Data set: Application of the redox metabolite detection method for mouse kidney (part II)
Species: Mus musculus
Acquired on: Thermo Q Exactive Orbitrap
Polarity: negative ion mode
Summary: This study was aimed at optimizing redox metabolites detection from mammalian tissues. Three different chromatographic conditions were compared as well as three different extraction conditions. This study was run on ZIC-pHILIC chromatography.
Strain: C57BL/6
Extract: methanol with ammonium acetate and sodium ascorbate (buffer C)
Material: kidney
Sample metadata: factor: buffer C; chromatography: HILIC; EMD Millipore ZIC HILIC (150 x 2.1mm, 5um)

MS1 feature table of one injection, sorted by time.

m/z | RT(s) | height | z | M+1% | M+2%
130.051 | 536 | 6.2e5 | - | - | -
152.996 | 536 | 5.8e5 | - | - | -
349.042 | 536 | 5.5e5 | - | - | -
316.117 | 536 | 5.1e5 | - | - | -
130.023 | 536 | 4.9e5 | - | - | -
131.035 | 536 | 4.6e5 | - | - | -
192.988 | 536 | 4.5e5 | - | - | -
300.085 | 536 | 2.1e5 | - | - | -
315.023 | 536 | 2.0e5 | - | - | -
442.125 | 537 | 1.1e5 | - | - | -
189.004 | 537 | 6.4e5 | - | - | -
228.081 | 537 | 6.2e5 | - | - | -
102.020 | 537 | 4.7e5 | - | - | -
218.031 | 537 | 4.4e5 | - | - | -
431.120 | 537 | 3.7e5 | - | - | -
321.104 | 537 | 2.4e5 | - | - | -
261.150 | 538 | 3.0e5 | - | - | -
575.200 | 538 | 6.2e4 | - | - | -
181.027 | 539 | 6.3e5 | - | - | -
241.072 | 539 | 6.3e5 | - | - | -
245.114 | 539 | 5.8e5 | - | - | -
255.365 | 539 | 5.5e5 | - | - | -
302.101 | 539 | 3.4e5 | - | - | -
610.168 | 539 | 3.2e5 | - | - | -
351.035 | 539 | 2.9e5 | - | - | -
304.070 | 539 | 2.8e5 | - | - | -
346.128 | 539 | 2.8e5 | - | - | -
638.213 | 539 | 2.7e5 | - | - | -
383.552 | 539 | 2.5e5 | - | - | -
366.068 | 539 | 2.3e5 | - | - | -
265.020 | 540 | 4.2e5 | - | - | -
513.199 | 540 | 3.5e5 | - | - | -
230.020 | 540 | 3.3e5 | - | - | -
235.170 | 540 | 2.7e5 | - | - | -
83.014 | 542 | 5.1e5 | - | - | -
78.959 | 542 | 5.1e5 | - | - | -
383.106 | 542 | 4.7e5 | - | - | -
689.235 | 542 | 4.3e5 | 1 | 16 | -
316.035 | 542 | 3.8e5 | - | - | -
278.998 | 542 | 3.8e5 | - | - | -
435.136 | 543 | 6.7e4 | - | - | -
404.114 | 543 | 5.4e5 | 1 | 8 | -
631.143 | 543 | 5.2e5 | - | - | -
363.074 | 543 | 3.4e5 | - | - | -
447.138 | 543 | 2.8e5 | - | - | -
220.179 | 544 | 4.6e5 | - | - | -
682.161 | 546 | 2.6e5 | - | - | -
538.083 | 546 | 8.2e4 | - | - | -
525.095 | 546 | 7.4e4 | - | - | -
253.002 | 546 | 5.7e5 | - | - | -
544.070 | 546 | 4.4e5 | - | - | -
302.136 | 546 | 4.1e5 | - | - | -
353.096 | 546 | 3.7e5 | - | - | -
389.004 | 546 | 2.8e5 | - | - | -
473.065 | 547 | 3.7e5 | - | - | -
346.039 | 547 | 1.1e5 | - | - | -
299.032 | 547 | 6.7e4 | - | - | -
261.150 | 547 | 3.7e5 | - | - | -
283.264 | 547 | 3.2e5 | - | - | -
521.080 | 549 | 6.8e4 | - | - | -
596.086 | 549 | 4.4e5 | 1 | 9 | -
375.004 | 549 | 3.7e5 | - | - | -
550.068 | 550 | 3.2e5 | - | - | -
233.155 | 550 | 3.1e5 | - | - | -
368.038 | 550 | 3.0e5 | - | - | -
463.001 | 550 | 2.5e5 | - | - | -
393.049 | 551 | 5.5e5 | - | - | -
265.020 | 551 | 3.7e5 | - | - | -
493.053 | 551 | 3.3e5 | - | - | -
391.033 | 551 | 2.8e5 | - | - | -
389.014 | 551 | 2.6e5 | - | - | -
630.144 | 551 | 2.4e5 | - | - | -
351.080 | 551 | 2.3e5 | - | - | -
351.039 | 551 | 2.0e5 | - | - | -
392.052 | 551 | 1.6e5 | - | - | -
337.995 | 551 | 1.6e5 | - | - | -
362.053 | 551 | 1.3e5 | - | - | -
618.070 | 551 | 1.3e5 | - | - | -
286.978 | 551 | 1.2e5 | - | - | -
514.019 | 551 | 1.0e5 | - | - | -
579.125 | 551 | 1.0e5 | - | - | -
632.146 | 551 | 9.8e4 | - | - | -
565.036 | 551 | 8.5e4 | - | - | -
393.013 | 551 | 8.1e4 | - | - | -
447.023 | 551 | 7.2e4 | - | - | -
498.041 | 551 | 6.6e4 | - | - | -
311.169 | 552 | 2.4e5 | - | - | -
300.053 | 553 | 4.4e5 | - | - | -
73.029 | 553 | 4.2e5 | - | - | -
354.065 | 553 | 3.7e5 | - | - | -
250.026 | 553 | 3.3e5 | - | - | -
624.068 | 553 | 3.2e5 | - | - | -
300.057 | 553 | 3.0e5 | - | - | -
431.118 | 553 | 2.3e5 | - | - | -
373.028 | 553 | 2.2e5 | - | - | -
374.054 | 553 | 2.0e5 | - | - | -
161.046 | 555 | 5.5e5 | - | - | -
108.013 | 555 | 3.8e5 | - | - | -
233.155 | 555 | 3.7e5 | - | - | -
521.033 | 555 | 2.6e5 | - | - | -
